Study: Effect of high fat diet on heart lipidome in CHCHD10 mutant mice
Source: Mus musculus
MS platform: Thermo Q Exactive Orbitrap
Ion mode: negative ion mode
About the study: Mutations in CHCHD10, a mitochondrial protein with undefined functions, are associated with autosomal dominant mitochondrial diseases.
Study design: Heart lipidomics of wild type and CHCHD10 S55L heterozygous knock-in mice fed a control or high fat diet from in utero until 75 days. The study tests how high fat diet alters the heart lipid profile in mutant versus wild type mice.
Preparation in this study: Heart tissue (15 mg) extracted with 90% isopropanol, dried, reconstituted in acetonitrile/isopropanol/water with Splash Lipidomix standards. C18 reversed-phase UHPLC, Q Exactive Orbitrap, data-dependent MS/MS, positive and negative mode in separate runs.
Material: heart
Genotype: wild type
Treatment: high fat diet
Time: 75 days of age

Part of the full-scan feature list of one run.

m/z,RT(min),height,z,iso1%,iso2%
1560.101,19.44,6.1e5,1,103,-
1578.146,19.44,1.9e5,-,-,-
1548.120,19.44,1.4e5,-,-,-
379.268,19.44,1.2e5,-,-,-
855.551,19.46,6.4e5,1,52,-
793.144,19.46,2.7e5,1,51,-
890.533,19.46,2.4e5,-,-,-
979.636,19.46,1.8e5,-,-,-
851.519,19.46,1.1e5,1,82,-
283.264,19.46,1.0e5,-,-,-
762.509,19.46,9.2e4,-,-,-
221.154,19.46,8.8e4,-,-,-
816.556,19.46,7.3e4,-,-,-
762.544,19.47,6.3e5,1,55,-
876.517,19.47,3.5e5,-,-,-
877.528,19.47,3.4e5,1,43,-
922.513,19.47,3.3e5,1,62,-
1584.098,19.47,3.3e5,1,75,-
791.969,19.47,3.0e5,-,-,-
979.487,19.47,1.9e5,1,56,-
233.154,19.47,1.3e5,-,-,-
940.485,19.47,1.2e5,-,-,-
928.532,19.49,2.2e5,1,74,-
865.578,19.49,9.9e4,-,-,-
836.544,19.51,4.5e5,-,-,-
730.540,19.51,4.3e5,1,48,-
1281.844,19.51,3.8e5,1,64,30
756.553,19.51,3.2e5,1,50,-
891.598,19.51,2.7e5,1,68,-
664.309,19.51,1.4e5,-,-,-
852.577,19.51,1.1e5,-,-,-
826.561,19.51,9.5e4,-,-,-
592.529,19.51,8.3e4,-,-,-
459.327,19.51,7.6e4,-,-,-
602.891,19.53,1.1e5,-,-,-
667.517,19.53,7.9e4,-,-,-
1543.092,19.55,2.0e5,-,-,-
738.544,19.55,8.0e4,-,-,-
689.006,19.55,7.6e4,-,-,-
674.513,19.57,6.8e5,1,55,-
1495.093,19.57,1.2e5,-,-,-
813.540,19.59,5.6e5,1,40,-
1580.162,19.59,4.9e5,-,-,-
865.617,19.59,4.0e5,-,-,-
1526.095,19.59,3.4e5,1,110,-
1518.090,19.59,2.8e5,1,111,-
1524.079,19.59,2.1e5,1,86,-
296.437,19.59,1.8e5,-,-,-
219.014,19.59,1.5e5,-,-,-
296.688,19.59,1.3e5,-,-,-
886.519,19.59,1.3e5,-,-,-
592.365,19.59,1.2e5,-,-,-
736.570,19.61,3.1e5,1,60,-
1452.079,19.61,2.8e5,1,109,-
894.622,19.61,2.1e5,1,79,-
751.089,19.61,2.1e5,-,-,-
880.500,19.61,1.8e5,1,84,-
747.518,19.61,1.6e5,-,-,-
937.480,19.61,1.3e5,-,-,-
874.578,19.63,4.6e5,1,56,-
1381.856,19.63,3.9e5,1,73,40
1488.138,19.63,2.3e5,1,70,-
749.999,19.63,1.8e5,-,-,-
1554.136,19.65,6.4e5,1,78,74
986.170,19.65,4.5e5,2,85,-
1581.164,19.65,3.4e5,-,-,-
1562.152,19.65,3.1e5,1,100,-
1379.974,19.65,2.7e5,2,131,-
870.621,19.65,1.9e5,-,-,-
937.628,19.65,1.5e5,-,-,-
1367.471,19.65,1.2e5,-,-,-
303.233,19.65,6.9e4,-,-,-
848.519,19.65,5.2e4,-,-,-
833.237,19.67,2.6e5,-,-,-
1578.151,19.69,1.5e5,1,110,-
1509.173,19.70,5.3e5,1,116,63
208.154,19.70,4.9e5,-,-,-
1366.979,19.70,2.5e5,-,-,-
208.405,19.70,2.3e5,-,-,-
884.577,19.70,1.8e5,-,-,-
971.679,19.70,1.5e5,-,-,-
1037.588,19.70,1.3e5,-,-,-
773.534,19.70,1.1e5,-,-,-
208.280,19.70,1.0e5,-,-,-
1535.187,19.72,3.3e5,1,106,-
962.566,19.72,2.1e5,1,65,-
804.554,19.72,1.2e5,-,-,-
1355.842,19.74,4.8e5,1,83,47
916.572,19.74,2.8e5,1,77,46
601.516,19.74,2.4e5,-,-,-
1533.175,19.74,1.3e5,1,91,-
973.689,19.74,1.2e5,-,-,-
793.599,19.76,5.0e5,-,-,-
1562.257,19.76,3.4e5,1,102,63
602.519,19.76,1.9e5,-,-,-
804.710,19.76,1.8e5,-,-,-
1551.182,19.76,1.4e5,-,-,-
200.910,19.76,9.7e4,-,-,-
703.550,19.78,2.6e5,-,-,-
923.646,19.78,2.0e5,1,63,-
1547.123,19.78,1.3e5,-,-,-
1553.200,19.80,5.0e5,1,84,41
821.589,19.80,1.7e5,-,-,-
799.604,19.80,1.7e5,-,-,-
764.524,19.80,1.0e5,-,-,-
878.534,19.80,1.0e5,-,-,-
575.538,19.80,7.7e4,-,-,-
848.596,19.82,4.2e5,-,-,-
1590.151,19.82,1.9e5,-,-,-
1537.202,19.82,1.8e5,-,-,-
928.616,19.82,1.6e5,-,-,-
857.565,19.82,1.5e5,-,-,-
821.552,19.82,8.0e4,-,-,-
939.605,19.82,7.3e4,-,-,-
1482.906,19.82,6.5e4,-,-,-
816.577,19.84,7.1e5,1,50,-
1514.152,19.84,4.3e5,1,105,53
798.598,19.84,1.9e5,-,-,-
1548.133,19.84,1.5e5,1,61,-
1480.107,19.84,1.0e5,1,127,-
1579.214,19.84,9.4e4,-,-,-
1576.161,19.84,9.3e4,-,-,-
930.546,19.84,9.3e4,-,-,-
214.659,19.84,7.4e4,-,-,-
875.613,19.86,6.5e5,1,50,20
1522.121,19.86,4.1e5,1,91,54
1485.176,19.86,2.3e5,1,99,-
1454.098,19.86,1.9e5,1,112,-
1506.124,19.86,1.5e5,1,69,-
1570.119,19.86,1.3e5,1,78,101
1234.737,19.86,1.3e5,-,-,-
796.543,19.86,1.2e5,-,-,-
845.632,19.86,1.0e5,-,-,-
872.653,19.86,8.7e4,-,-,-
843.633,19.86,7.9e4,-,-,-
916.645,19.86,6.2e4,-,-,-
1261.765,19.88,2.4e5,1,78,-
1263.071,19.88,1.3e5,1,85,-
1173.735,19.88,1.3e5,1,88,-
1215.763,19.88,9.9e4,-,-,-
988.582,19.88,6.9e4,-,-,-
726.027,19.88,6.4e4,-,-,-
866.591,19.90,3.7e5,1,55,-
868.603,19.90,1.8e5,-,-,-
769.621,19.90,1.6e5,1,54,-
1478.095,19.90,1.1e5,-,-,-
942.585,19.90,9.0e4,-,-,-
924.529,19.90,8.2e4,-,-,-
913.630,19.90,8.2e4,-,-,-
852.527,19.90,6.1e4,-,-,-
1237.761,19.92,4.3e5,-,-,-
586.497,19.92,2.6e5,1,36,33
842.629,19.92,1.6e5,-,-,-
879.547,19.92,1.5e5,-,-,-
535.519,19.92,1.4e5,1,48,-
1512.194,19.92,1.3e5,1,46,-
819.616,19.92,1.2e5,-,-,-
722.606,19.92,1.1e5,-,-,-
1494.091,19.92,7.7e4,-,-,-
847.697,19.92,7.4e4,-,-,-
1562.128,19.92,7.2e4,-,-,-
856.552,19.92,6.3e4,-,-,-
866.629,19.94,5.6e5,1,50,-
1279.826,19.94,4.6e5,1,72,34
897.633,19.94,3.5e5,1,48,-
811.525,19.94,2.2e5,1,58,-
836.542,19.94,1.9e5,1,63,-
896.639,19.94,1.9e5,-,-,-
890.630,19.94,1.8e5,1,61,-
847.565,19.94,1.4e5,-,-,-
862.520,19.94,1.4e5,1,38,-
664.514,19.94,1.0e5,1,49,-
994.597,19.94,9.5e4,-,-,-
943.598,19.94,8.6e4,-,-,-
861.713,19.94,7.4e4,-,-,-
1518.089,19.94,6.9e4,-,-,-
550.520,19.94,5.6e4,-,-,-
913.478,19.94,5.6e4,-,-,-
628.553,19.95,5.4e5,1,34,9
695.504,19.95,2.4e5,1,46,19
860.542,19.95,2.3e5,-,-,-
618.524,19.95,1.4e5,1,35,-
869.610,19.95,9.2e4,-,-,-
625.553,19.95,5.8e4,-,-,-
722.551,19.97,1.3e5,1,49,-
922.580,19.97,5.9e4,-,-,-
950.609,19.97,5.2e4,-,-,-
645.542,19.99,4.0e5,1,37,-
842.533,19.99,3.0e5,-,-,-
885.550,19.99,2.0e5,1,57,26
850.560,19.99,1.7e5,1,55,-
747.517,19.99,1.7e5,-,-,-
762.508,19.99,1.6e5,-,-,-
828.576,19.99,1.3e5,-,-,-
870.564,19.99,1.1e5,1,55,-
1528.109,19.99,1.1e5,1,103,-
859.527,19.99,1.1e5,-,-,-
1331.818,19.99,9.8e4,1,86,-
934.618,19.99,7.7e4,1,79,-
765.529,19.99,6.6e4,-,-,-
841.615,19.99,5.9e4,-,-,-
696.540,19.99,5.3e4,-,-,-
910.521,19.99,5.2e4,-,-,-
825.605,20.01,5.3e5,1,60,21
1505.112,20.01,1.1e5,-,-,-
902.510,20.01,7.2e4,1,66,-
1536.194,20.01,6.4e4,-,-,-
851.517,20.01,5.7e4,-,-,-
1526.094,20.01,5.2e4,1,113,-
861.539,20.03,6.0e5,-,-,-
806.568,20.03,4.4e5,1,43,-
912.536,20.03,3.5e5,1,65,-
622.542,20.03,3.2e5,1,37,-
639.532,20.03,2.5e5,1,37,-
1565.171,20.03,2.3e5,-,-,-
906.516,20.03,1.5e5,1,66,28
963.494,20.03,1.3e5,-,-,-
1552.108,20.03,1.1e5,1,95,-
1590.184,20.03,8.9e4,1,121,67
963.642,20.03,8.3e4,1,74,-
1568.103,20.03,8.0e4,1,57,-
874.535,20.03,7.6e4,-,-,-
974.507,20.03,5.8e4,-,-,-
1554.126,20.05,4.5e5,1,99,60
839.560,20.05,4.2e5,1,44,-
835.531,20.05,2.6e5,-,-,-
918.660,20.05,2.6e5,1,59,17
786.527,20.05,2.0e5,1,55,-
584.526,20.05,2.0e5,1,50,-
1034.737,20.05,1.4e5,1,46,-
1576.105,20.05,1.3e5,1,88,60
1561.201,20.05,9.6e4,-,-,-
929.528,20.05,9.5e4,-,-,-
703.563,20.05,7.2e4,-,-,-
1199.799,20.05,7.0e4,1,71,-
1531.131,20.05,6.4e4,-,-,-
797.551,20.05,5.8e4,-,-,-
1259.748,20.05,5.3e4,-,-,-
601.516,20.07,1.5e5,1,45,-
1496.106,20.07,1.1e5,1,119,-
782.570,20.07,8.4e4,1,55,-
1135.719,20.07,8.4e4,1,77,-
1548.131,20.07,6.2e4,-,-,-
906.628,20.07,5.2e4,-,-,-
1238.768,20.09,3.2e5,-,-,-
1545.109,20.09,1.8e5,-,-,-
715.576,20.09,1.3e5,1,43,-
803.519,20.09,8.0e4,-,-,-
625.517,20.09,6.0e4,-,-,-
309.171,20.09,5.5e4,-,-,-
820.586,20.11,6.9e5,1,60,-
1522.122,20.11,4.8e5,1,91,50
843.537,20.11,1.5e5,-,-,-
828.519,20.11,1.3e5,-,-,-
1532.163,20.11,1.3e5,1,84,54
1520.105,20.11,1.1e5,1,85,-
686.574,20.11,6.7e4,-,-,-
964.495,20.11,6.1e4,-,-,-
824.620,20.11,5.7e4,-,-,-
807.551,20.13,3.6e5,1,44,14
1490.116,20.13,3.4e5,1,83,43
908.639,20.13,2.4e5,1,61,-
820.547,20.13,1.6e5,-,-,-
1512.100,20.13,1.3e5,1,84,-
788.548,20.13,1.3e5,-,-,-
1178.781,20.13,1.0e5,1,68,36
931.638,20.13,8.5e4,1,57,-
1538.114,20.13,8.2e4,1,85,-
1498.117,20.13,7.8e4,1,76,-
931.490,20.13,5.4e4,1,70,-
868.645,20.15,5.4e5,1,52,14
829.534,20.15,4.3e5,1,51,10
892.643,20.15,3.9e5,1,57,-
880.531,20.15,2.8e5,1,44,17
862.561,20.15,2.4e5,-,-,-
802.516,20.15,1.3e5,-,-,-
870.499,20.15,6.2e4,-,-,-
948.520,20.15,6.1e4,1,64,-
877.530,20.15,5.8e4,-,-,-
804.516,20.15,5.5e4,-,-,-
857.566,20.15,5.2e4,-,-,-
976.696,20.17,2.0e5,1,50,22
790.574,20.17,1.8e5,1,48,-
1008.722,20.17,1.4e5,1,64,-
874.511,20.17,9.0e4,1,73,-
688.529,20.17,6.6e4,-,-,-
865.658,20.17,5.5e4,-,-,-
943.673,20.19,1.6e5,1,57,-
760.567,20.19,1.2e5,1,49,-
863.612,20.19,1.1e5,1,62,29
248.922,20.19,5.8e4,-,-,-
714.546,20.21,2.4e5,1,42,-
892.680,20.21,9.1e4,1,49,-
832.545,20.21,9.0e4,-,-,-
633.620,20.21,7.8e4,-,-,-
1516.134,20.21,7.2e4,-,-,-
837.598,20.21,5.5e4,-,-,-
1586.952,20.23,2.0e5,1,82,42
914.611,20.23,1.7e5,1,57,-
821.616,20.23,9.4e4,-,-,-
833.570,20.23,8.3e4,-,-,-
838.560,20.25,5.0e5,-,-,-
855.548,20.25,1.4e5,1,41,-
1401.881,20.25,7.4e4,1,82,-
906.548,20.25,7.1e4,1,66,-
1294.707,20.25,6.6e4,1,57,-
1303.733,20.25,5.7e4,-,-,-
783.637,20.25,5.6e4,-,-,-
1369.858,20.27,2.1e5,1,75,41
1152.763,20.27,2.0e5,1,63,26
917.659,20.27,9.1e4,-,-,-
952.628,20.27,8.2e4,-,-,-
866.662,20.27,5.6e4,-,-,-
857.676,20.28,5.5e5,1,54,15
816.613,20.28,5.5e5,-,-,-
790.601,20.28,5.3e5,1,47,18
1235.748,20.28,5.0e5,1,77,-
910.656,20.28,4.0e5,1,79,-
866.629,20.28,2.5e5,1,55,-
698.550,20.28,2.0e5,1,40,23
902.622,20.28,1.2e5,1,56,-
838.633,20.28,8.6e4,-,-,-
1183.718,20.28,7.2e4,-,-,-
1251.719,20.28,5.8e4,-,-,-
1002.711,20.28,5.2e4,-,-,-
231.932,20.30,4.1e5,-,-,-
634.882,20.30,2.8e5,1,45,35
1277.721,20.30,2.6e5,1,64,17
896.579,20.30,2.3e5,1,50,-
757.619,20.30,2.2e5,1,53,18
807.617,20.30,1.9e5,1,55,52
953.621,20.30,1.8e5,1,46,-
868.606,20.30,1.8e5,1,60,23
602.891,20.30,1.5e5,-,-,-
1225.706,20.30,1.5e5,1,67,43
249.978,20.30,1.4e5,-,-,-
1193.740,20.30,1.2e5,1,86,-
933.037,20.30,1.1e5,2,120,-
601.895,20.30,1.0e5,-,-,-
1272.718,20.30,1.0e5,-,-,-
839.636,20.30,8.3e4,-,-,-
606.380,20.30,7.9e4,2,54,-
852.655,20.30,7.5e4,-,-,-
570.903,20.30,7.0e4,-,-,-
1219.753,20.30,6.4e4,1,107,-
296.941,20.30,6.1e4,-,-,-
947.604,20.30,5.6e4,1,72,-
604.889,20.30,5.5e4,-,-,-
834.635,20.32,4.8e5,1,58,22
979.694,20.32,1.5e5,2,114,-
632.886,20.32,1.4e5,-,-,-
633.885,20.32,1.4e5,-,-,-
681.527,20.32,1.1e5,1,63,-
869.680,20.32,8.7e4,-,-,-
600.897,20.32,8.0e4,-,-,-
1271.702,20.32,7.6e4,-,-,-
736.567,20.32,6.2e4,1,49,-
913.569,20.32,5.8e4,-,-,-
265.148,20.34,1.8e5,-,-,-
593.372,20.34,1.4e5,2,88,-
1240.661,20.34,8.7e4,1,72,-
298.156,20.34,6.3e4,-,-,-
297.243,20.34,5.8e4,-,-,-
1575.229,20.36,2.5e5,1,123,77
1551.223,20.36,1.4e5,1,125,64
1555.129,20.36,9.3e4,1,98,-
1574.148,20.36,8.5e4,-,-,-
603.892,20.36,7.5e4,-,-,-
207.139,20.36,5.9e4,-,-,-
865.572,20.38,4.8e5,1,47,-
888.557,20.38,3.6e5,-,-,-
894.661,20.38,3.0e5,1,61,18
872.640,20.38,2.3e5,1,43,-
200.647,20.38,1.7e5,-,-,-
989.509,20.38,1.7e5,1,53,-
900.552,20.38,1.6e5,1,47,-
766.575,20.38,1.4e5,1,53,-
920.675,20.38,1.1e5,-,-,-
1590.181,20.38,1.0e5,1,76,52
960.670,20.38,9.2e4,1,48,-
200.897,20.38,8.5e4,-,-,-
826.643,20.38,7.3e4,-,-,-
1570.119,20.38,7.3e4,1,84,85
947.504,20.38,7.1e4,-,-,-
1596.135,20.38,7.1e4,-,-,-
902.504,20.38,6.7e4,-,-,-
809.590,20.38,6.4e4,-,-,-
954.524,20.38,5.8e4,-,-,-
938.551,20.40,3.9e5,1,57,-
1558.156,20.40,3.4e5,1,111,50
841.572,20.40,2.9e5,1,49,-
886.538,20.40,2.4e5,-,-,-
912.653,20.40,1.4e5,-,-,-
1580.136,20.40,1.1e5,1,99,-
876.551,20.40,1.0e5,-,-,-
965.510,20.40,8.3e4,1,58,-
1566.183,20.40,6.9e4,1,92,-
989.659,20.42,9.8e4,1,70,-
965.660,20.42,7.4e4,-,-,-
614.519,20.42,6.2e4,-,-,-
